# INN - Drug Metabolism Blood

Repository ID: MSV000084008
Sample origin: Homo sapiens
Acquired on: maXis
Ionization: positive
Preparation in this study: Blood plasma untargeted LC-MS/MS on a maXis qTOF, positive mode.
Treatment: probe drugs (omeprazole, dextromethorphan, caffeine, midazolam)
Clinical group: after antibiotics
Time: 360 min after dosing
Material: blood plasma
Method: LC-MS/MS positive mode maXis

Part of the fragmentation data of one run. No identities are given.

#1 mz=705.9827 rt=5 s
428.8588 ... 3
506.9922 ... 2
522.8857 ... 2
584.6550 ... 2
635.7432 ... 3
643.2068 ... 2
644.0092 ... 100
644.2100 ... 2
644.5412 ... 3
645.0132 ... 13
646.0167 ... 4
705.9857 ... 10

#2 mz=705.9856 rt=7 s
602.0296 ... 2
644.0076 ... 100
645.0179 ... 13
645.6655 ... 3
705.9833 ... 11

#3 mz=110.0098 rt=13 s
77.9977 ... 13
82.0162 ... 45
83.0201 ... 9
86.9940 ... 88
87.9935 ... 26
95.0126 ... 17
96.0111 ... 33
100.0258 ... 96
101.0235 ... 9
105.0021 ... 58
106.0055 ... 12
110.0101 ... 100

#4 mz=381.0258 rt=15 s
80.9489 ... 10
96.9241 ... 4
164.9326 ... 11
180.9967 ... 4
198.8661 ... 5
199.9910 ... 18
203.0539 ... 64
207.0121 ... 4
208.0676 ... 4
232.9115 ... 3
255.0301 ... 6
269.0474 ... 4
282.0204 ... 4
309.0356 ... 6
323.0190 ... 7
335.0203 ... 6
337.0309 ... 11
381.0288 ... 100

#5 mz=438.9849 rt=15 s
80.9491 ... 4
134.0246 ... 2
196.8691 ... 3
199.9909 ... 2
255.0303 ... 4
283.0282 ... 2
323.0277 ... 2
381.0226 ... 12
382.0205 ... 3
396.9919 ... 7
403.0091 ... 100
404.0110 ... 16

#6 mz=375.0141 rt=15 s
80.9512 ... 8
82.9475 ... 7
120.0041 ... 3
136.0047 ... 4
190.9970 ... 4
191.0412 ... 6
191.0766 ... 4
192.8432 ... 3
196.8642 ... 15
198.9128 ... 4
221.0197 ... 3
221.0907 ... 3
260.8430 ... 3
276.9972 ... 3
285.0259 ... 11
300.0870 ... 3
331.0629 ... 4
375.0177 ... 100

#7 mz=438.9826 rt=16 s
80.9499 ... 3
82.9459 ... 3
134.0240 ... 2
154.9690 ... 3
191.0425 ... 4
258.9809 ... 4
261.0090 ... 5
269.0474 ... 3
320.9742 ... 2
322.8822 ... 2
337.0317 ... 2
381.0297 ... 18
382.0177 ... 6
396.9968 ... 5
403.0077 ... 100
404.0119 ... 15

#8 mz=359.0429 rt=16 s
132.0013 ... 1
134.0200 ... 1
135.0030 ... 1
138.0542 ... 1
191.0377 ... 1
199.9890 ... 4
203.0739 ... 1
204.0234 ... 6
243.0271 ... 2
255.0309 ... 4
257.0454 ... 2
258.0548 ... 2
269.0479 ... 17
270.0577 ... 2
287.0572 ... 2
301.0392 ... 7
315.0522 ... 3
359.0439 ... 100

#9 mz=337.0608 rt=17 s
90.9778 ... 1
132.0031 ... 1
135.0032 ... 1
146.0211 ... 1
150.9786 ... 2
175.0487 ... 1
178.0089 ... 1
203.0511 ... 2
203.0769 ... 4
204.0254 ... 11
204.0825 ... 1
217.0563 ... 2
221.0871 ... 2
233.0504 ... 3
247.0621 ... 1
261.0469 ... 1
279.0551 ... 6
337.0616 ... 100

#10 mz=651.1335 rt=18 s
203.0524 ... 4
269.0497 ... 7
315.0225 ... 2
315.0800 ... 100
316.0830 ... 13
317.0827 ... 3
337.0685 ... 2
359.0426 ... 73
360.0464 ... 11
361.0428 ... 3
381.0264 ... 8
403.0092 ... 5
472.9856 ... 2
651.1326 ... 27

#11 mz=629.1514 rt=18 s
315.0802 ... 20
316.0835 ... 2
337.0622 ... 100
338.0629 ... 13
339.0660 ... 2
353.0273 ... 2
629.1501 ... 7

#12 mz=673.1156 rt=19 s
203.0485 ... 4
255.0240 ... 3
315.0798 ... 50
316.0842 ... 8
317.0774 ... 2
331.0448 ... 2
337.0605 ... 52
338.0635 ... 8
359.0440 ... 4
375.0077 ... 6
381.0235 ... 33
382.0239 ... 3
403.0096 ... 10
454.9528 ... 7
460.9674 ... 8
493.0324 ... 3
671.0943 ... 5
673.1151 ... 100

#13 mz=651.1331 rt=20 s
269.0469 ... 4
315.0798 ... 100
316.0838 ... 14
317.0825 ... 2
359.0428 ... 66
360.0470 ... 5
381.0164 ... 3
651.1351 ... 21

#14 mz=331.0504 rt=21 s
96.0129 ... 4
135.0048 ... 5
138.0524 ... 5
143.0386 ... 5
164.9261 ... 6
207.0492 ... 6
218.0297 ... 5
225.0588 ... 6
234.0308 ... 6
236.0788 ... 6
243.0673 ... 12
259.0053 ... 8
269.0443 ... 10
287.0524 ... 11
287.1307 ... 5
288.0563 ... 5
305.0623 ... 22
331.0530 ... 100

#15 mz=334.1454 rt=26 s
143.0283 ... 31
154.0853 ... 12
157.0452 ... 14
173.1379 ... 12
176.8463 ... 14
177.0354 ... 10
188.0571 ... 11
203.0536 ... 100
204.0238 ... 31
204.0554 ... 20
214.0491 ... 37
217.0029 ... 24
221.0671 ... 16
270.0375 ... 11
274.0657 ... 13
293.0793 ... 20
297.0474 ... 11
317.0264 ... 11

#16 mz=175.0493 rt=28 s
130.0958 ... 19
144.0616 ... 15
146.9961 ... 22
157.1114 ... 20
159.0779 ... 71
175.0485 ... 100

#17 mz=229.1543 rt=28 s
158.1117 ... 9
164.9949 ... 7
170.8400 ... 8
180.0282 ... 5
189.0064 ... 7
207.0184 ... 4
215.1384 ... 8
227.1851 ... 8
229.1577 ... 100

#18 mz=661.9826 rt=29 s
183.9628 ... 9
203.0598 ... 12
270.9253 ... 13
315.0821 ... 43
340.9713 ... 13
353.0345 ... 21
375.0110 ... 22
381.0071 ... 11
382.0181 ... 12
391.9948 ... 12
403.0161 ... 9
430.0560 ... 11
441.1232 ... 12
508.9980 ... 10
529.0988 ... 12
622.0270 ... 100
659.9929 ... 71
661.9910 ... 10

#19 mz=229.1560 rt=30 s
127.0351 ... 10
142.0821 ... 16
144.9796 ... 7
154.1211 ... 9
161.0122 ... 7
198.0354 ... 7
208.0184 ... 7
219.0197 ... 5
227.1176 ... 24
229.1530 ... 100

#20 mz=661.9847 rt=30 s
182.0464 ... 7
203.0517 ... 14
254.0228 ... 10
315.0815 ... 32
353.0286 ... 14
353.0956 ... 13
361.9941 ... 8
369.0119 ... 8
374.9970 ... 17
378.0510 ... 11
404.0023 ... 8
427.8559 ... 12
448.0873 ... 10
480.0209 ... 7
556.0400 ... 7
559.0098 ... 9
622.0272 ... 65
659.9896 ... 100

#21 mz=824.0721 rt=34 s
147.0065 ... 6
151.0418 ... 6
180.9009 ... 7
203.0525 ... 47
205.0562 ... 6
207.0278 ... 7
315.0519 ... 7
315.0904 ... 12
337.0570 ... 7
359.0397 ... 6
402.9979 ... 7
554.9131 ... 7
614.8036 ... 6
644.0109 ... 100
645.0146 ... 28
658.9084 ... 7
687.0910 ... 7
776.4426 ... 6

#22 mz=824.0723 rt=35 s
200.1179 ... 9
203.0537 ... 49
205.0716 ... 5
293.0735 ... 7
332.1202 ... 5
384.1202 ... 7
407.1430 ... 6
468.0016 ... 6
500.9937 ... 5
538.9299 ... 5
579.4953 ... 5
599.0681 ... 9
643.9598 ... 12
644.0126 ... 100
645.0166 ... 20
645.1113 ... 6
663.0590 ... 5
705.0545 ... 5

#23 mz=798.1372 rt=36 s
80.9512 ... 14
133.0521 ... 11
160.0768 ... 100
161.0798 ... 22
175.0558 ... 18
177.1030 ... 79
178.1158 ... 10
315.0869 ... 14
316.1415 ... 11
317.1350 ... 12
337.0646 ... 12
357.0109 ... 16
361.0034 ... 13
424.9154 ... 12
622.0172 ... 26
623.5118 ... 10
659.9968 ... 11
679.1262 ... 10

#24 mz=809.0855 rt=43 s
188.0702 ... 44
189.0401 ... 7
210.0542 ... 16
353.0301 ... 7
420.0979 ... 11
465.0757 ... 8
541.0065 ... 7
590.0825 ... 8
609.9501 ... 10
610.4462 ... 7
622.0446 ... 12
641.2755 ... 9
644.0084 ... 100
645.0061 ... 19
646.1038 ... 7
672.0654 ... 9
692.0941 ... 10
789.9728 ... 10

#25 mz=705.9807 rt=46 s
298.0517 ... 4
337.1124 ... 4
424.8757 ... 3
437.0202 ... 3
485.9980 ... 3
539.0269 ... 5
568.6196 ... 4
602.0245 ... 5
611.9870 ... 3
622.0229 ... 3
640.9818 ... 3
643.9535 ... 9
644.0118 ... 100
645.0167 ... 23
645.9736 ... 4
646.0117 ... 8
686.9890 ... 4
705.9843 ... 12

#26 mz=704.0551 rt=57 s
86.0953 ... 4
278.9479 ... 2
290.9524 ... 2
371.9615 ... 3
435.9466 ... 2
441.6759 ... 4
489.8945 ... 2
504.9471 ... 3
644.0101 ... 100
645.0133 ... 12
646.0220 ... 3

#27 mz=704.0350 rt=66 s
84.0806 ... 4
582.0304 ... 3
587.8203 ... 3
612.8994 ... 3
624.8517 ... 3
644.0114 ... 100
645.0148 ... 12
646.0283 ... 2

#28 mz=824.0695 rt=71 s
199.0881 ... 11
203.0557 ... 22
226.9480 ... 8
422.9554 ... 11
462.9969 ... 8
536.9019 ... 9
545.0652 ... 8
643.9151 ... 10
644.0067 ... 100
644.0641 ... 8
645.0178 ... 27
647.0217 ... 10
678.9437 ... 9
680.7698 ... 8
727.0449 ... 8
763.9667 ... 8
782.0039 ... 8
822.0145 ... 11

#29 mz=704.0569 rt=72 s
160.0575 ... 3
300.9777 ... 3
352.9606 ... 2
384.9318 ... 3
442.7378 ... 2
449.8782 ... 2
487.9962 ... 4
500.9591 ... 3
543.9831 ... 3
558.2414 ... 3
582.0083 ... 3
597.0566 ... 2
644.0133 ... 100
645.0243 ... 12
646.0065 ... 4

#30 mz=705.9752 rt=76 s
84.0780 ... 3
135.0060 ... 5
161.9842 ... 3
466.3152 ... 5
494.9057 ... 4
504.9607 ... 4
540.0029 ... 4
574.8203 ... 4
587.1370 ... 3
614.9782 ... 4
622.0616 ... 5
629.8622 ... 6
643.8898 ... 3
644.0071 ... 100
645.0082 ... 34
685.9647 ... 4
689.9988 ... 4
705.9789 ... 16

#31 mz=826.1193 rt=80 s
115.0534 ... 2
188.0694 ... 15
189.0741 ... 5
203.0516 ... 10
205.0969 ... 46
206.0986 ... 5
209.1090 ... 3
249.0590 ... 3
411.9005 ... 3
411.9704 ... 3
456.9842 ... 4
560.0190 ... 2
595.0632 ... 2
622.0278 ... 100
623.0275 ... 12
644.0067 ... 11
671.9296 ... 2
715.3857 ... 2

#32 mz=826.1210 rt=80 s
188.0709 ... 14
189.0715 ... 4
205.0977 ... 24
206.1004 ... 6
477.9826 ... 4
539.9995 ... 6
622.0295 ... 100
623.0309 ... 25
624.0315 ... 3
644.0162 ... 12

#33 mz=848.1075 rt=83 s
210.0520 ... 12
225.1116 ... 15
227.0783 ... 100
249.0603 ... 27
265.9444 ... 10
380.9379 ... 13
414.9815 ... 9
463.1043 ... 8
539.0828 ... 13
622.0319 ... 14
644.0131 ... 38
645.0244 ... 15
669.0052 ... 8
721.0032 ... 11
731.0689 ... 10
741.6213 ... 10
744.6747 ... 8
789.0331 ... 10

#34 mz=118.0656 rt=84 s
117.0689 ... 15
118.0443 ... 5
118.0680 ... 100
118.0881 ... 16

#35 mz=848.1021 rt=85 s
188.0629 ... 8
227.0792 ... 100
228.0841 ... 20
245.0967 ... 9
249.0567 ... 19
307.0291 ... 12
403.0187 ... 9
510.9341 ... 8
587.1071 ... 7
615.6548 ... 11
616.1126 ... 7
644.0115 ... 10
668.8732 ... 10
686.5968 ... 9
695.0493 ... 8
695.1986 ... 11
745.0803 ... 9
764.8567 ... 8

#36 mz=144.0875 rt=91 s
83.0225 ... 69
84.9634 ... 45
118.0643 ... 100

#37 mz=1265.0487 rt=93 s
249.0626 ... 12
397.1586 ... 6
621.9183 ... 7
644.0099 ... 100
645.0143 ... 29
737.0675 ... 7
836.0214 ... 8
925.2843 ... 7
951.7331 ... 7
1033.8639 ... 6
1058.8527 ... 7
1068.8846 ... 6
1077.4348 ... 9
1078.8478 ... 8
1144.1393 ... 6
1160.9119 ... 6
1165.9257 ... 8
1174.4266 ... 11

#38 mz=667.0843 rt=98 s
269.9441 ... 10
274.9366 ... 5
288.9348 ... 5
290.9279 ... 13
369.9677 ... 4
403.0020 ... 5
439.0485 ... 10
475.9973 ... 5
476.8606 ... 5
477.9491 ... 4
478.0001 ... 3
479.7400 ... 5
573.7847 ... 4
605.7708 ... 9
622.0353 ... 100
622.9382 ... 4
623.0293 ... 16
624.0272 ... 6

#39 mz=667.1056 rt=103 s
83.0252 ... 7
248.9186 ... 5
289.9456 ... 5
404.9986 ... 4
426.9467 ... 4
453.9919 ... 7
456.0186 ... 5
469.0237 ... 5
475.8796 ... 4
509.0572 ... 7
516.7963 ... 5
533.8912 ... 8
540.0196 ... 11
590.0567 ... 4
594.8350 ... 5
622.0299 ... 100
623.0237 ... 14
624.0244 ... 4

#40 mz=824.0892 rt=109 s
199.0486 ... 5
203.0531 ... 16
385.0220 ... 8
438.9112 ... 9
464.8517 ... 8
500.9441 ... 8
528.8997 ... 10
614.9155 ... 8
622.0439 ... 11
623.0225 ... 10
644.0098 ... 100
645.0121 ... 8
646.9089 ... 6
673.9879 ... 8
686.8079 ... 9
722.7773 ... 7
747.7924 ... 6
753.9105 ... 5

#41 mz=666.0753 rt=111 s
187.0686 ... 10
217.0789 ... 7
426.8864 ... 13
429.0273 ... 6
455.9867 ... 7
456.9886 ... 5
487.8631 ... 5
491.9684 ... 7
539.9982 ... 5
554.8122 ... 8
558.0132 ... 8
574.0093 ... 5
576.0146 ... 5
605.0106 ... 5
622.0272 ... 100
644.0928 ... 8
661.3230 ... 10
666.0758 ... 21

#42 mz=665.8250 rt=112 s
80.9514 ... 7
217.0846 ... 6
236.0379 ... 6
270.9854 ... 7
333.9495 ... 7
345.1411 ... 5
386.0280 ... 6
518.9647 ... 14
540.0008 ... 7
540.2098 ... 8
554.8945 ... 6
600.2928 ... 7
605.0449 ... 12
606.8506 ... 6
622.0278 ... 100
623.0218 ... 6
653.3505 ... 9
665.8194 ... 25

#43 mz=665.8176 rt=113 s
166.0863 ... 8
176.0376 ... 13
199.0714 ... 8
225.0950 ... 7
274.9792 ... 8
325.6641 ... 9
396.1462 ... 8
493.8253 ... 7
506.7928 ... 11
520.0515 ... 7
527.0842 ... 10
540.0057 ... 13
559.9080 ... 10
589.0511 ... 8
622.0311 ... 100
623.0099 ... 7
628.9935 ... 8
657.0599 ... 11

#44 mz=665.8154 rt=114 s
217.0745 ... 5
225.0373 ... 4
246.0805 ... 6
364.8319 ... 5
381.1483 ... 8
382.1396 ... 5
396.9265 ... 5
418.9760 ... 7
420.9299 ... 5
437.8861 ... 7
477.9896 ... 9
519.3079 ... 5
593.1908 ... 4
593.9971 ... 7
622.0271 ... 100
623.0331 ... 11
630.1418 ... 6
665.8246 ... 8

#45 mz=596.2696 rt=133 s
258.1869 ... 26
259.1850 ... 6
265.1033 ... 5
370.9802 ... 5
372.1907 ... 5
405.1885 ... 6
407.8805 ... 5
451.0191 ... 6
466.9403 ... 5
477.1461 ... 6
484.1945 ... 7
533.6692 ... 5
534.2592 ... 5
534.9320 ... 6
539.0583 ... 6
582.7530 ... 5
589.5186 ... 10
596.2720 ... 100

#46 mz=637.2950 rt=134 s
184.0722 ... 5
186.0793 ... 5
199.1075 ... 6
204.0863 ... 4
241.0853 ... 4
254.2341 ... 6
258.1865 ... 56
259.1904 ... 10
320.9168 ... 4
344.1147 ... 6
412.9868 ... 5
434.2176 ... 12
434.9317 ... 5
592.4505 ... 4
596.1075 ... 4
602.0297 ... 6
626.8223 ... 5
637.2973 ... 100

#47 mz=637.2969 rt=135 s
138.0548 ... 6
186.0769 ... 3
201.1260 ... 3
209.1098 ... 2
257.1353 ... 2
258.1855 ... 42
259.1889 ... 6
362.9180 ... 2
368.0000 ... 2
381.0811 ... 3
434.2211 ... 9
435.2156 ... 3
456.7413 ... 2
515.5297 ... 2
602.0504 ... 2
604.1309 ... 2
626.2927 ... 2
637.2973 ... 100

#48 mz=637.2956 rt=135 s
144.0650 ... 2
159.0797 ... 2
210.0165 ... 2
258.1844 ... 28
259.0969 ... 2
259.1631 ... 2
259.1917 ... 10
260.1864 ... 2
302.1523 ... 2
348.1750 ... 3
434.1446 ... 2
434.2193 ... 3
473.0375 ... 2
544.9955 ... 2
578.0905 ... 2
584.9470 ... 2
609.3686 ... 2
637.2993 ... 100

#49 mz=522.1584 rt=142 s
135.0614 ... 16
151.0959 ... 16
165.0645 ... 15
182.0582 ... 8
186.0441 ... 10
189.0817 ... 9
194.0856 ... 10
304.8470 ... 10
346.1236 ... 100
347.1198 ... 40
348.1044 ... 24
378.2848 ... 8
382.0417 ... 9
403.0171 ... 13
417.9240 ... 11
480.8203 ... 9
485.3726 ... 8
522.1527 ... 83

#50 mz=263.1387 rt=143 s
137.0447 ... 5
158.1193 ... 7
163.0421 ... 7
181.0166 ... 5
183.1052 ... 5
202.8347 ... 6
233.0539 ... 4
263.1386 ... 100

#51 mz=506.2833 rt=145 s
129.1039 ... 37
130.0677 ... 51
159.0920 ... 100
175.1210 ... 59
196.9522 ... 22
216.0990 ... 25
316.1313 ... 25
383.2166 ... 25
394.7844 ... 22
416.7211 ... 27
421.7779 ... 39
447.4579 ... 26
453.5001 ... 26
459.2396 ... 29
488.3380 ... 67
501.5279 ... 30
501.7791 ... 44
506.2798 ... 100

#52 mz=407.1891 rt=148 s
84.0460 ... 24
87.1005 ... 30
159.0941 ... 47
173.0780 ... 25
176.1214 ... 26
177.1304 ... 27
184.0417 ... 43
217.0240 ... 29
226.1252 ... 38
232.0532 ... 31
287.1549 ... 36
288.2074 ... 100
329.2055 ... 27
345.9746 ... 27
349.1913 ... 38
355.1112 ... 25
385.8518 ... 28
391.0920 ... 28

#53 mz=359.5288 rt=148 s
120.0831 ... 17
165.0686 ... 27
171.0757 ... 21
172.0766 ... 13
175.1167 ... 19
184.0945 ... 17
195.0500 ... 13
198.0628 ... 78
201.1360 ... 14
229.1245 ... 28
244.9029 ... 17
245.1264 ... 16
247.1326 ... 18
254.1641 ... 17
280.1663 ... 100
304.0177 ... 21
330.0120 ... 13
333.0092 ... 14

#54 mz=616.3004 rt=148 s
101.0706 ... 24
229.9162 ... 33
245.9346 ... 50
247.9346 ... 28
261.9055 ... 28
270.9808 ... 24
288.9300 ... 40
291.9414 ... 32
331.9476 ... 35
372.9318 ... 29
414.9655 ... 26
415.9678 ... 27
475.9978 ... 30
478.0037 ... 85
495.4374 ... 32
539.9905 ... 100
557.8748 ... 24
599.2310 ... 30

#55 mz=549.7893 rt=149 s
110.0721 ... 17
159.0896 ... 4
170.0627 ... 2
175.1202 ... 6
271.1765 ... 2
296.1493 ... 8
297.1528 ... 3
316.1257 ... 3
324.1433 ... 13
452.2071 ... 2
453.1723 ... 2
481.7751 ... 2
488.3184 ... 2
536.1971 ... 2
538.5438 ... 2
543.2191 ... 2
547.8791 ... 2
549.7894 ... 100

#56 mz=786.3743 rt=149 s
240.1386 ... 24
244.0635 ... 13
294.9490 ... 15
475.8282 ... 15
497.1782 ... 14
513.1330 ... 13
568.8172 ... 14
617.7360 ... 14
636.3404 ... 15
644.0179 ... 15
707.3931 ... 14
738.0168 ... 13
760.6399 ... 14
780.3660 ... 16
780.4266 ... 15
780.6848 ... 21
783.5198 ... 15
786.3791 ... 100

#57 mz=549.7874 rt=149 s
110.0724 ... 13
111.0764 ... 2
138.0659 ... 6
159.0921 ... 5
175.1167 ... 5
246.1051 ... 2
271.1759 ... 3
272.1629 ... 4
296.1555 ... 7
297.1535 ... 3
316.1458 ... 2
324.1446 ... 7
325.1523 ... 4
341.1769 ... 3
403.1653 ... 2
439.1694 ... 2
541.2822 ... 2
549.7880 ... 100

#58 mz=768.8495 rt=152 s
158.9597 ... 4
159.0761 ... 7
172.0753 ... 6
215.0836 ... 5
331.1220 ... 5
424.1405 ... 5
428.1486 ... 5
445.2609 ... 8
499.1921 ... 5
574.2930 ... 7
594.2090 ... 4
645.3356 ... 7
660.3131 ... 4
675.8298 ... 6
705.9884 ... 6
741.8579 ... 5
746.6410 ... 5
768.8469 ... 100

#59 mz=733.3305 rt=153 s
182.0807 ... 23
198.1105 ... 9
203.0649 ... 17
239.1064 ... 11
359.1369 ... 12
389.1226 ... 17
445.2449 ... 13
446.2536 ... 13
543.1879 ... 12
574.3012 ... 32
632.3271 ... 9
645.3342 ... 51
649.2990 ... 11
664.9977 ... 15
708.2469 ... 12
725.6369 ... 11
731.7078 ... 10
733.3327 ... 100

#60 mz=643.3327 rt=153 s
129.1078 ... 25
186.1230 ... 27
260.1213 ... 30
261.0920 ... 61
284.1891 ... 21
299.1076 ... 22
327.1993 ... 25
328.1899 ... 22
426.0766 ... 30
464.8131 ... 25
504.0102 ... 38
504.2819 ... 23
513.3008 ... 55
513.7920 ... 23
558.4881 ... 25
607.6663 ... 25
640.9890 ... 43
643.3294 ... 100
